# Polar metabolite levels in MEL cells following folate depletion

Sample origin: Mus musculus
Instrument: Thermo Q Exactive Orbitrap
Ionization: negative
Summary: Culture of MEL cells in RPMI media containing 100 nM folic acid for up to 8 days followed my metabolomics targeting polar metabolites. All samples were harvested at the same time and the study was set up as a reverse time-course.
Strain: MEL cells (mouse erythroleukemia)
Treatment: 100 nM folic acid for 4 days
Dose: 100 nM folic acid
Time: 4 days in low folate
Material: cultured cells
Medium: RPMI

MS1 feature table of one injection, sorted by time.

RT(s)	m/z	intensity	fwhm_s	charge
326	261.150	2.6e4	6	-
327	103.040	7.0e4	44	-
327	123.057	5.0e4	35	-
327	191.029	4.4e4	30	-
327	199.062	3.3e4	32	-
327	164.021	2.8e4	17	-
327	107.934	2.8e4	12	-
329	96.978	4.1e5	35	-
329	217.084	1.2e5	26	-
329	94.984	8.8e4	29	-
329	178.018	4.5e4	33	-
329	283.165	4.2e4	9	-
329	180.016	3.8e4	48	-
329	239.093	3.6e4	16	-
329	351.114	3.6e4	43	-
329	259.921	3.5e4	9	-
329	94.956	3.1e4	51	-
329	154.960	3.0e4	45	-
329	227.166	2.7e4	22	-
330	347.044	7.9e4	13	-
330	154.999	4.2e4	87	-
330	154.051	4.1e4	40	-
330	208.078	3.8e4	16	-
330	129.059	2.4e4	12	-
332	136.102	3.0e5	20	-
332	131.085	1.2e5	19	-
332	242.008	4.8e4	25	-
332	159.103	4.3e4	19	-
332	145.034	3.9e4	80	-
332	145.984	3.1e4	22	-
332	128.072	3.0e4	9	-
332	381.233	2.7e4	12	-
332	311.151	2.6e4	19	-
333	293.998	1.9e5	46	-
333	250.040	1.2e5	59	-
333	148.034	9.5e4	20	-
333	245.048	7.3e4	20	-
333	314.031	7.3e4	188	-
333	136.108	6.1e4	22	-
333	173.027	4.5e4	59	-
333	170.083	4.0e4	30	-
333	165.092	3.3e4	35	-
333	307.156	3.0e4	12	-
333	137.967	2.6e4	22	-
333	381.375	2.6e4	13	-
335	89.027	2.4e5	19	-
335	89.021	1.1e5	12	-
335	168.051	7.8e4	13	-
335	269.027	6.6e4	25	-
335	316.027	4.4e4	41	-
335	89.015	3.9e4	16	-
335	127.052	3.9e4	245	-
335	398.059	3.6e4	10	-
335	147.027	3.5e4	13	-
335	160.970	2.8e4	28	-
336	156.944	8.9e4	62	-
336	307.196	4.2e4	26	-
336	78.967	3.4e4	13	-
336	167.108	3.3e4	17	-
337	257.090	3.0e5	20	1
337	130.094	7.8e4	19	-
337	74.994	6.7e4	116	-
337	274.021	4.7e4	50	-
337	268.237	2.7e4	9	-
337	126.057	2.5e4	12	-
337	91.745	2.4e4	10	-
339	91.029	3.0e5	78	-
339	193.072	2.3e5	16	-
339	146.046	1.0e5	86	-
339	330.132	3.2e4	46	-
340	155.002	3.2e5	7	-
340	89.022	3.0e5	17	-
340	126.020	7.7e4	88	-
340	219.078	4.4e4	24	-
340	372.027	3.6e4	16	-
340	144.067	3.1e4	19	-
340	137.987	3.1e4	22	-
342	158.083	7.0e4	26	-
342	125.900	4.4e4	23	-
342	196.011	3.2e4	17	-
342	77.970	3.2e4	9	-
342	145.087	2.8e4	13	-
342	172.143	2.7e4	12	-
343	264.045	2.6e4	17	-
343	180.016	2.6e4	12	-
345	372.972	2.2e5	85	-
345	371.976	5.4e4	55	-
345	254.047	3.5e4	36	-
346	130.051	8.7e4	22	-
346	140.966	5.6e4	204	-
346	288.930	4.0e4	27	-
346	252.995	3.2e4	17	-
346	201.077	3.0e4	6	-
346	140.072	2.8e4	14	-
348	142.999	1.4e5	14	-
348	112.041	5.7e4	78	-
348	313.090	4.5e4	10	-
348	398.059	3.6e4	20	-
348	85.005	3.6e4	23	-
348	146.025	3.0e4	20	-
349	261.007	7.5e4	49	-
349	125.900	4.5e4	13	-
349	242.008	3.5e4	10	-
349	269.140	3.5e4	10	-
350	337.207	4.3e4	35	-
350	128.038	3.7e4	13	-
350	139.052	2.7e4	13	-
352	103.999	2.3e5	47	-
352	89.003	7.7e4	24	-
352	110.036	6.5e4	20	-
352	88.996	6.3e4	65	-
352	89.031	4.0e4	14	-
352	263.130	3.2e4	7	-
352	239.060	2.9e4	20	-
352	156.006	2.8e4	27	-
353	142.999	2.7e5	6	-
353	210.983	1.6e5	110	-
353	114.936	8.4e4	14	-
353	129.015	7.0e4	22	-
353	191.011	5.7e4	30	-
353	209.990	4.5e4	52	-
353	192.104	3.8e4	12	-
353	113.061	2.7e4	7	-
353	196.026	2.6e4	10	-
353	311.297	2.5e4	19	-
355	125.047	4.2e5	17	-
355	90.972	1.8e5	141	-
355	129.025	8.3e4	27	-
355	136.992	3.4e4	13	-
355	225.150	2.8e4	16	-
356	89.002	1.0e5	75	-
356	142.015	7.9e4	148	-
356	304.105	4.2e4	26	-
356	104.036	3.5e4	11	-
356	327.192	2.6e4	12	-
358	379.017	5.3e4	6	-
359	352.090	8.7e4	32	-
359	161.065	7.0e4	37	-
359	125.901	6.3e4	16	-
359	191.029	5.9e4	16	-
359	334.079	5.0e4	32	-
359	132.868	3.7e4	71	-
359	89.033	3.4e4	20	-
361	275.003	4.2e4	22	-
361	247.064	3.7e4	10	-
361	130.038	3.1e4	16	-
362	130.084	1.4e5	13	-
362	148.044	8.8e4	7	-
362	130.096	6.1e4	13	-
362	169.088	4.8e4	17	-
362	396.350	4.7e4	27	-
362	255.226	3.6e4	10	-
362	130.137	3.4e4	14	-
362	150.002	3.4e4	35	-
362	127.898	3.3e4	19	-
362	130.077	2.8e4	16	-
363	216.020	3.7e4	23	-
363	128.980	3.4e4	52	-
363	248.080	2.5e4	19	-
365	217.036	1.5e5	56	-
365	267.074	1.1e5	20	-
365	232.047	9.8e4	40	-
365	191.010	8.2e4	22	-
365	322.115	4.7e4	17	-
366	113.996	4.0e4	10	-
369	127.004	9.9e4	16	-
369	272.944	5.8e4	27	-
369	114.936	5.0e4	6	-
369	287.005	3.5e4	10	-
371	199.013	2.4e5	42	-
371	213.002	1.3e5	71	-
371	89.047	1.1e5	66	-
371	133.015	9.7e4	37	-
371	503.197	7.6e4	30	-
371	517.213	7.0e4	33	-
371	122.025	6.7e4	33	-
371	159.030	6.0e4	20	-
372	191.029	1.0e5	27	-
372	134.048	8.8e4	33	-
372	212.018	6.5e4	29	-
372	275.041	5.8e4	33	-
372	166.976	4.1e4	14	-
373	221.013	3.9e5	6	-
373	166.997	8.5e4	17	-
373	270.947	5.6e4	39	-
373	155.023	5.2e4	53	-
373	306.065	4.5e4	9	-
373	288.987	4.4e4	78	-
373	136.992	4.2e4	14	-
373	346.043	4.0e4	13	-
373	140.036	3.9e4	13	-
373	132.868	2.9e4	13	-
375	194.992	5.0e5	35	-
375	129.014	1.7e5	26	-
375	256.992	1.4e5	39	-
375	392.049	1.4e5	30	-
375	263.017	8.3e4	16	-
375	112.004	7.7e4	43	-
375	182.989	5.0e4	22	-
375	137.004	4.6e4	32	-
